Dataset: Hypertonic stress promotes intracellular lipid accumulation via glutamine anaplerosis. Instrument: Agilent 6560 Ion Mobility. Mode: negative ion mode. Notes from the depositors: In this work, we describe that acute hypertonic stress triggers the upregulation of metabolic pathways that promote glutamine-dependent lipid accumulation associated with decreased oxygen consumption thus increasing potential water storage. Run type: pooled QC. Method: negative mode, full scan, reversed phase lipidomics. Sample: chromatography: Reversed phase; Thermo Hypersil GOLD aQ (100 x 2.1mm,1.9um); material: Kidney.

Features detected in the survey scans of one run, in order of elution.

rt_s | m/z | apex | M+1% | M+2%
1059 | 1147.0749 | 9.7e3 | - | -
1059 | 994.9378 | 9.5e3 | - | -
1059 | 1107.0722 | 9.2e3 | - | -
1059 | 1123.0748 | 8.9e3 | - | -
1059 | 1163.0753 | 8.6e3 | - | -
1059 | 1191.0819 | 7.8e3 | - | -
1060 | 1421.9453 | 2.2e4 | 91 | -
1060 | 559.0271 | 1.6e4 | - | -
1060 | 305.0050 | 1.3e4 | - | -
1060 | 835.0516 | 1.3e4 | - | -
1060 | 883.0550 | 1.2e4 | - | -
1060 | 1153.0783 | 8.7e3 | - | -
1060 | 1169.0810 | 8.3e3 | - | -
1060 | 1179.0796 | 8.1e3 | - | -
1061 | 441.0125 | 1.5e4 | - | -
1061 | 345.0058 | 1.5e4 | - | -
1061 | 683.0380 | 1.5e4 | - | -
1061 | 474.2856 | 1.4e4 | - | -
1061 | 901.0563 | 1.2e4 | - | -
1061 | 947.0605 | 1.1e4 | - | -
1061 | 255.0036 | 1.1e4 | - | -
1061 | 218.9880 | 1.1e4 | - | -
1061 | 963.0624 | 1.1e4 | - | -
1061 | 305.0203 | 9.6e3 | - | -
1061 | 186.9996 | 9.3e3 | - | -
1061 | 1167.0781 | 8.0e3 | - | -
1061 | 1201.0850 | 7.8e3 | - | -
1062 | 685.0397 | 1.3e4 | - | -
1062 | 903.0568 | 1.2e4 | - | -
1062 | 273.0081 | 1.2e4 | - | -
1062 | 369.0339 | 1.2e4 | - | -
1062 | 1049.0678 | 1.0e4 | - | -
1062 | 220.9850 | 8.7e3 | - | -
1063 | 569.0266 | 1.7e4 | - | -
1063 | 565.0270 | 1.5e4 | - | -
1063 | 797.0481 | 1.3e4 | - | -
1063 | 276.9921 | 1.3e4 | - | -
1063 | 979.0634 | 1.1e4 | - | -
1063 | 1077.0693 | 1.0e4 | - | -
1063 | 277.0090 | 9.8e3 | - | -
1063 | 222.9991 | 9.2e3 | - | -
1063 | 229.0078 | 8.7e3 | - | -
1064 | 735.0438 | 1.4e4 | - | -
1064 | 216.9917 | 1.1e4 | - | -
1064 | 1009.0664 | 1.0e4 | - | -
1064 | 1155.0810 | 8.7e3 | - | -
1065 | 231.0041 | 1.4e4 | - | -
1065 | 885.0557 | 1.2e4 | - | -
1065 | 961.0618 | 1.2e4 | - | -
1065 | 185.0277 | 9.4e3 | - | -
1066 | 244.9857 | 1.6e4 | - | -
1066 | 593.0310 | 1.5e4 | - | -
1066 | 292.9990 | 1.1e4 | - | -
1066 | 162.9826 | 9.4e3 | - | -
1066 | 666.5094 | 8.3e3 | - | -
1066 | 211.0008 | 7.9e3 | - | -
1067 | 381.0059 | 1.7e4 | - | -
1067 | 266.9988 | 1.1e4 | - | -
1068 | 894.9441 | 2.1e4 | - | -
1068 | 543.0271 | 1.5e4 | - | -
1068 | 304.9995 | 1.4e4 | - | -
1068 | 1183.0804 | 8.0e3 | - | -
1069 | 483.0190 | 1.7e4 | - | -
1069 | 337.0011 | 1.5e4 | - | -
1069 | 589.0307 | 1.4e4 | - | -
1069 | 713.0380 | 1.3e4 | - | -
1069 | 272.9963 | 1.1e4 | - | -
1069 | 239.0591 | 1.0e4 | - | -
1069 | 1081.0711 | 9.4e3 | - | -
1069 | 1165.0779 | 8.0e3 | - | -
1070 | 817.0507 | 1.4e4 | - | -
1070 | 273.0149 | 1.3e4 | - | -
1070 | 1085.0726 | 9.7e3 | - | -
1070 | 387.2017 | 8.3e3 | - | -
1071 | 885.8999 | 1.9e4 | 62 | -
1071 | 915.9095 | 8.9e3 | - | -
1071 | 185.0815 | 8.5e3 | - | -
1072 | 327.2537 | 8.4e3 | - | -
1072 | 257.1753 | 8.0e3 | - | -
1074 | 1478.0116 | 9.7e3 | 93 | -
1076 | 1413.9793 | 2.3e4 | 90 | 44
1076 | 1439.9962 | 1.1e4 | 97 | -
1076 | 816.5784 | 8.1e3 | - | -
1076 | 215.1283 | 7.8e3 | - | -
1077 | 173.0458 | 8.2e3 | - | -
1078 | 185.0276 | 8.6e3 | - | -
1080 | 313.2379 | 1.1e4 | - | -
1080 | 215.0923 | 9.8e3 | - | -
1082 | 703.7330 | 1.5e4 | 56 | -
1082 | 285.2066 | 1.1e4 | - | -
1082 | 689.7161 | 8.5e3 | - | -
1082 | 355.2850 | 8.4e3 | - | -
1082 | 431.2280 | 8.3e3 | - | -
1082 | 369.1927 | 8.2e3 | - | -
1083 | 325.0003 | 1.3e4 | - | -
1083 | 317.1600 | 8.0e3 | - | -
1084 | 539.0256 | 1.3e4 | - | -
1084 | 293.0009 | 1.1e4 | - | -
1084 | 369.3007 | 7.9e3 | - | -
1085 | 271.1909 | 1.1e4 | - | -
1085 | 255.0031 | 9.5e3 | - | -
1085 | 1151.0770 | 8.7e3 | - | -
1086 | 273.0088 | 1.3e4 | - | -
1086 | 923.0586 | 1.2e4 | - | -
1087 | 633.0335 | 1.5e4 | - | -
1087 | 637.0336 | 1.4e4 | - | -
1087 | 1244.9207 | 1.2e4 | - | -
1087 | 1061.0674 | 1.0e4 | - | -
1087 | 127.0400 | 8.4e3 | - | -
1088 | 709.0390 | 1.5e4 | - | -
1088 | 695.0361 | 1.4e4 | - | -
1088 | 783.0466 | 1.3e4 | - | -
1088 | 825.0501 | 1.3e4 | - | -
1088 | 1071.0709 | 1.1e4 | - | -
1088 | 941.0605 | 1.1e4 | - | -
1088 | 1207.0828 | 8.3e3 | - | -
1088 | 1167.0791 | 8.1e3 | - | -
1089 | 391.0063 | 2.0e4 | - | -
1089 | 687.0385 | 1.4e4 | - | -
1089 | 841.0507 | 1.2e4 | - | -
1089 | 907.0576 | 1.1e4 | - | -
1089 | 985.0629 | 1.1e4 | - | -
1089 | 1025.0674 | 1.0e4 | - | -
1089 | 1075.0680 | 9.9e3 | - | -
1089 | 1095.0717 | 9.7e3 | - | -
1089 | 794.9522 | 8.4e3 | - | -
1090 | 894.9440 | 1.8e4 | - | -
1090 | 453.0157 | 1.6e4 | - | -
1090 | 1294.9172 | 1.1e4 | - | -
1090 | 1194.9237 | 1.1e4 | - | -
1090 | 1481.0449 | 8.5e3 | - | -
1090 | 201.1129 | 8.3e3 | - | -
1090 | 373.1863 | 7.9e3 | - | -
1090 | 1449.9764 | 2.1e4 | 86 | -
1090 | 286.9989 | 1.7e4 | - | -
1090 | 727.0399 | 1.5e4 | - | -
1090 | 667.0372 | 1.3e4 | - | -
1090 | 714.0144 | 1.2e4 | - | -
1090 | 813.0499 | 1.2e4 | - | -
1090 | 713.4942 | 1.2e4 | - | -
1090 | 292.9970 | 1.2e4 | - | -
1090 | 1457.0311 | 1.1e4 | - | -
1090 | 1069.0711 | 9.7e3 | - | -
1090 | 1109.0733 | 8.7e3 | - | -
1091 | 625.0337 | 1.5e4 | - | -
1091 | 1087.0712 | 9.9e3 | - | -
1091 | 1113.0753 | 9.7e3 | - | -
1091 | 1157.0804 | 8.8e3 | - | -
1091 | 489.2717 | 8.5e3 | - | -
1092 | 337.0073 | 1.4e4 | - | -
1092 | 839.0511 | 1.3e4 | - | -
1092 | 1003.0634 | 1.1e4 | - | -
1092 | 212.9979 | 9.3e3 | - | -
1092 | 1480.0319 | 9.1e3 | - | -
1092 | 1424.9664 | 8.4e3 | - | -
1092 | 111.0451 | 8.2e3 | - | -
1092 | 1165.0785 | 8.2e3 | - | -
1093 | 643.0349 | 1.6e4 | - | -
1093 | 379.0095 | 1.5e4 | - | -
1093 | 1044.9342 | 1.3e4 | - | -
1093 | 1117.0733 | 1.1e4 | - | -
1093 | 1145.0750 | 9.3e3 | - | -
1093 | 1195.0810 | 8.3e3 | - | -
1094 | 747.0438 | 1.4e4 | - | -
1094 | 1094.9304 | 1.3e4 | - | -
1094 | 927.0599 | 1.2e4 | - | -
1094 | 989.0632 | 1.1e4 | - | -
1094 | 218.9881 | 1.1e4 | - | -
1094 | 1055.0713 | 1.0e4 | - | -
1094 | 1183.0804 | 7.9e3 | - | -
1095 | 691.0382 | 1.4e4 | - | -
1095 | 671.0382 | 1.4e4 | - | -
1095 | 803.0489 | 1.4e4 | - | -
1095 | 349.0062 | 1.3e4 | - | -
1095 | 871.0543 | 1.3e4 | - | -
1095 | 881.0551 | 1.3e4 | - | -
1095 | 943.0600 | 1.2e4 | - | -
1095 | 1171.0811 | 8.5e3 | - | -
1096 | 697.0393 | 1.5e4 | - | -
1096 | 361.0090 | 1.5e4 | - | -
1096 | 274.9950 | 1.3e4 | - | -
1096 | 1423.9610 | 1.1e4 | - | -
1096 | 1011.0657 | 1.1e4 | - | -
1096 | 717.7466 | 9.2e3 | - | -
1097 | 1129.0761 | 9.5e3 | - | -
1098 | 503.0208 | 1.4e4 | - | -
1099 | 264.9960 | 1.3e4 | - | -
1099 | 843.0517 | 1.3e4 | - | -
1099 | 211.0002 | 8.9e3 | - | -
1099 | 1163.0779 | 8.6e3 | - | -
1100 | 613.0298 | 1.5e4 | - | -
1100 | 763.0451 | 1.3e4 | - | -
1100 | 837.0511 | 1.2e4 | - | -
1100 | 931.0591 | 1.2e4 | - | -
1100 | 1007.0656 | 1.1e4 | - | -
1100 | 1065.0695 | 9.6e3 | - | -
1101 | 581.0242 | 1.5e4 | - | -
1101 | 1375.9635 | 1.4e4 | 86 | -
1101 | 739.0433 | 1.4e4 | - | -
1101 | 875.0544 | 1.3e4 | - | -
1101 | 1017.0640 | 1.0e4 | - | -
1101 | 1105.0718 | 9.2e3 | - | -
1101 | 212.9967 | 8.3e3 | - | -
1101 | 1201.0850 | 8.1e3 | - | -
1101 | 387.2020 | 7.9e3 | - | -
1102 | 299.0008 | 1.6e4 | - | -
1102 | 336.9995 | 1.5e4 | - | -
1102 | 337.0275 | 1.1e4 | - | -
1102 | 265.0087 | 1.0e4 | - | -
1102 | 1203.0840 | 7.8e3 | - | -
1103 | 645.0324 | 1.5e4 | - | -
1103 | 240.9912 | 1.1e4 | - | -
1103 | 1159.0790 | 8.8e3 | - | -
1104 | 563.0261 | 1.5e4 | - | -
1104 | 575.0292 | 1.4e4 | - | -
1104 | 887.0550 | 1.2e4 | - | -
1104 | 255.0041 | 1.1e4 | - | -
1104 | 295.0045 | 1.1e4 | - | -
1104 | 1205.0844 | 8.0e3 | - | -
1105 | 944.9411 | 2.2e4 | - | -
1105 | 827.0506 | 1.2e4 | - | -
1106 | 631.0305 | 1.4e4 | - | -
1106 | 701.0391 | 1.4e4 | - | -
1106 | 769.0457 | 1.3e4 | - | -
1106 | 1059.0672 | 1.1e4 | - | -
1106 | 185.0815 | 8.7e3 | - | -
1107 | 463.0176 | 1.5e4 | - | -
1107 | 623.0332 | 1.5e4 | - | -
1107 | 485.0185 | 1.4e4 | - | -
1107 | 585.0288 | 1.3e4 | - | -
1107 | 296.9963 | 1.3e4 | - | -
1107 | 997.0643 | 1.1e4 | - | -
1107 | 983.0633 | 1.1e4 | - | -
1107 | 927.9491 | 1.0e4 | - | -
1107 | 199.0003 | 8.0e3 | - | -
1108 | 425.0136 | 1.3e4 | - | -
1108 | 789.0473 | 1.3e4 | - | -
1108 | 617.0316 | 1.3e4 | - | -
1108 | 243.0044 | 1.0e4 | - | -
1108 | 111.0450 | 9.1e3 | - | -
1108 | 1197.0823 | 7.9e3 | - | -
1109 | 303.0039 | 1.4e4 | - | -
1109 | 951.0605 | 1.1e4 | - | -
1109 | 666.5099 | 8.2e3 | - | -
1110 | 487.0198 | 1.9e4 | - | -
1110 | 242.9881 | 1.5e4 | - | -
1110 | 231.0037 | 1.3e4 | - | -
1111 | 437.0181 | 1.9e4 | - | -
1111 | 449.0168 | 1.6e4 | - | -
1111 | 345.0068 | 1.6e4 | - | -
1111 | 513.0222 | 1.6e4 | - | -
1111 | 283.0043 | 1.5e4 | - | -
1111 | 815.0498 | 1.3e4 | - | -
1111 | 245.0019 | 1.3e4 | - | -
1111 | 913.0588 | 1.2e4 | - | -
1111 | 905.0565 | 1.2e4 | - | -
1111 | 313.2380 | 8.3e3 | - | -
1112 | 627.0322 | 1.4e4 | - | -
1112 | 295.0011 | 1.4e4 | - | -
1112 | 425.0165 | 1.2e4 | - | -
1112 | 1442.0143 | 1.2e4 | 83 | -
1112 | 369.0336 | 1.1e4 | - | -
1113 | 535.0233 | 1.4e4 | - | -
1113 | 653.0367 | 1.4e4 | - | -
1113 | 254.9947 | 1.3e4 | - | -
1113 | 241.0078 | 1.3e4 | - | -
1113 | 305.0205 | 1.2e4 | - | -
1113 | 228.9910 | 1.1e4 | - | -
1113 | 219.0033 | 1.0e4 | - | -
1113 | 1111.0744 | 9.1e3 | - | -
1113 | 238.9949 | 8.1e3 | - | -
1114 | 423.0110 | 2.0e4 | - | -
1114 | 505.0191 | 1.7e4 | - | -
1114 | 471.0173 | 1.5e4 | - | -
1114 | 244.9958 | 1.3e4 | - | -
1114 | 805.0480 | 1.3e4 | - | -
1114 | 272.9967 | 1.2e4 | - | -
1114 | 261.0003 | 1.0e4 | - | -
1114 | 218.9880 | 1.0e4 | - | -
1114 | 1191.0824 | 8.3e3 | - | -
1115 | 301.0048 | 1.7e4 | - | -
1115 | 337.0276 | 1.2e4 | - | -
1115 | 957.0607 | 1.1e4 | - | -
1115 | 317.1602 | 8.7e3 | - | -
1116 | 254.9876 | 1.5e4 | - | -
1116 | 775.0456 | 1.3e4 | - | -
1116 | 863.0546 | 1.2e4 | - | -
1116 | 1001.0625 | 1.1e4 | - | -
1116 | 1019.0654 | 1.0e4 | - | -
1116 | 127.0401 | 7.8e3 | - | -
1117 | 761.0448 | 1.3e4 | - | -
1117 | 216.9915 | 1.1e4 | - | -
1117 | 299.1494 | 7.8e3 | - | -
1118 | 869.0539 | 1.3e4 | - | -
1118 | 953.0610 | 1.1e4 | - | -
1118 | 233.0036 | 1.1e4 | - | -
1118 | 279.0002 | 1.0e4 | - | -
1119 | 369.0086 | 1.5e4 | - | -
1119 | 791.0467 | 1.4e4 | - | -
1119 | 921.0584 | 1.2e4 | - | -
1120 | 537.0230 | 1.7e4 | - | -
1120 | 336.9985 | 1.5e4 | - | -
1120 | 349.0066 | 1.5e4 | - | -
1120 | 893.0566 | 1.2e4 | - | -
1120 | 1099.0739 | 1.0e4 | - | -
1120 | 211.0001 | 9.9e3 | - | -
1121 | 204.9909 | 1.8e4 | - | -
1121 | 399.0123 | 1.6e4 | - | -
1121 | 273.0094 | 1.4e4 | - | -
1121 | 459.0181 | 1.4e4 | - | -
1121 | 260.9952 | 9.1e3 | - | -
1122 | 703.0413 | 1.4e4 | - | -
1122 | 785.0478 | 1.3e4 | - | -
1122 | 603.0312 | 1.3e4 | - | -
1123 | 218.9969 | 1.0e4 | - | -
1124 | 305.0058 | 1.3e4 | - | -
1124 | 214.9957 | 1.0e4 | - | -
1124 | 1193.0808 | 7.9e3 | - | -
1125 | 795.0469 | 1.3e4 | - | -
1126 | 587.0280 | 1.5e4 | - | -
1126 | 1015.0635 | 1.1e4 | - | -
1126 | 220.9850 | 1.0e4 | - | -
1127 | 657.0369 | 1.4e4 | - | -
1127 | 1091.0703 | 9.2e3 | - | -
1128 | 649.0344 | 1.3e4 | - | -
1128 | 232.9978 | 8.7e3 | - | -
1128 | 1155.0797 | 8.7e3 | - | -
1129 | 955.0609 | 1.2e4 | - | -
1129 | 266.9982 | 1.0e4 | - | -
1130 | 547.0253 | 1.7e4 | - | -
1130 | 693.0384 | 1.6e4 | - | -
1130 | 889.0555 | 1.2e4 | - | -
1131 | 185.0815 | 9.4e3 | - | -
1132 | 429.0166 | 1.5e4 | - | -
1132 | 266.9878 | 1.2e4 | - | -
1133 | 395.0109 | 1.6e4 | - | -
1133 | 304.9969 | 1.4e4 | - | -
1134 | 285.0006 | 1.6e4 | - | -
1134 | 244.9960 | 1.4e4 | - | -
1134 | 255.0041 | 1.2e4 | - | -
1134 | 1037.0680 | 9.9e3 | - | -
1134 | 229.0074 | 8.6e3 | - | -
1135 | 845.0512 | 1.3e4 | - | -
1135 | 212.9974 | 1.0e4 | - | -
1135 | 265.0087 | 9.5e3 | - | -
1136 | 591.0307 | 1.5e4 | - | -
1136 | 1144.9273 | 1.3e4 | - | -
1136 | 251.0025 | 1.2e4 | - | -
1136 | 267.0050 | 1.1e4 | - | -
1137 | 383.0121 | 1.8e4 | - | -
1137 | 242.9915 | 1.4e4 | - | -
1137 | 647.0346 | 1.4e4 | - | -
1137 | 819.0495 | 1.4e4 | - | -
1137 | 853.0527 | 1.3e4 | - | -
1137 | 273.0074 | 1.2e4 | - | -
1138 | 1432.0204 | 1.8e4 | - | -
1138 | 232.9851 | 9.3e3 | - | -
1138 | 297.0149 | 8.7e3 | - | -
1139 | 371.0101 | 1.5e4 | - | -
1139 | 461.0193 | 1.4e4 | - | -
1139 | 270.9974 | 1.1e4 | - | -
1139 | 215.1284 | 8.0e3 | - | -
1140 | 515.0218 | 1.7e4 | - | -
1140 | 296.9965 | 1.2e4 | - | -
1141 | 351.0073 | 2.1e4 | - | -
1141 | 336.9996 | 1.5e4 | - | -
1141 | 244.9848 | 1.2e4 | - | -
1141 | 279.0022 | 1.2e4 | - | -
1141 | 973.0616 | 1.1e4 | - | -
1142 | 1045.0646 | 1.0e4 | - | -
1142 | 243.0043 | 9.1e3 | - | -
1142 | 745.7799 | 7.9e3 | - | -
1143 | 1051.0687 | 1.0e4 | - | -
1143 | 311.0040 | 1.0e4 | - | -
1143 | 212.9994 | 9.9e3 | - | -
1143 | 1425.9785 | 9.5e3 | 83 | -
1143 | 233.0038 | 9.4e3 | - | -
1143 | 178.9942 | 8.4e3 | - | -
1144 | 669.0365 | 1.4e4 | - | -
1145 | 715.0402 | 1.4e4 | - | -
1145 | 266.9988 | 1.2e4 | - | -
1145 | 260.9965 | 9.4e3 | - | -
1146 | 337.0070 | 1.4e4 | - | -
1147 | 299.0008 | 1.5e4 | - | -
1147 | 379.0100 | 1.5e4 | - | -
1148 | 479.0215 | 1.5e4 | - | -
1148 | 689.0391 | 1.4e4 | - | -
1148 | 599.0286 | 1.4e4 | - | -
1148 | 264.9961 | 1.3e4 | - | -
1148 | 831.0512 | 1.3e4 | - | -
1148 | 282.9990 | 1.2e4 | - | -
1148 | 283.0176 | 9.6e3 | - | -
1150 | 401.0099 | 2.0e4 | - | -
1150 | 357.0046 | 1.9e4 | - | -
1150 | 271.0052 | 1.2e4 | - | -
1150 | 387.2018 | 7.8e3 | - | -
1151 | 305.0069 | 1.3e4 | - | -
1152 | 365.0120 | 1.5e4 | - | -
1152 | 272.9970 | 1.1e4 | - | -
1152 | 1174.0476 | 1.0e4 | - | -
